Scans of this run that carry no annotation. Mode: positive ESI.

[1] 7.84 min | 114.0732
72.081 3
72.937 100
73.047 5
90.948 66
91.057 20
108.958 16

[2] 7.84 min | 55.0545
51.023 1
53.003 16
53.039 40
55.054 100

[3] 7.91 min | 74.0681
56.050 16
56.058 100
57.034 10
57.045 4
59.521 16
62.010 5
68.526 6
71.029 8
72.028 5
74.068 22

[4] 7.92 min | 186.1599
55.922 39
85.029 60
106.065 84
113.964 46
114.055 100
126.054 81
131.973 72
140.071 77
144.021 95
158.924 55
163.033 52

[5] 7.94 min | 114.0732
72.081 3
72.937 100
73.047 5
90.948 68
91.057 23
108.958 16

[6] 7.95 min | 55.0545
51.023 1
53.003 18
53.039 40
55.055 100

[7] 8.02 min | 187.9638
70.041 15
79.029 2
145.016 5
160.953 81
170.995 6
187.964 100

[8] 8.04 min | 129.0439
55.935 100
70.958 7
72.937 3
73.945 2
88.968 19
90.947 4
105.935 2
106.979 4

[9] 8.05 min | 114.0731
72.081 3
72.937 100
73.047 6
73.065 3
90.948 66
91.057 24
108.958 16

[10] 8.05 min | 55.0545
51.023 2
53.003 20
53.039 38
55.054 100

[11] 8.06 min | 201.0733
55.934 4
73.969 4
82.991 4
86.096 6
88.968 4
128.951 22
146.961 33
148.976 6
155.975 5
173.071 24
177.955 7
201.073 100

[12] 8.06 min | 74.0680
54.042 3
56.058 100
57.034 3
59.521 7
68.526 3
71.029 7
74.068 28

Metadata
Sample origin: Homo sapiens
Method: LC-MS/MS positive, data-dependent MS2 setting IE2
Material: plasma
Project: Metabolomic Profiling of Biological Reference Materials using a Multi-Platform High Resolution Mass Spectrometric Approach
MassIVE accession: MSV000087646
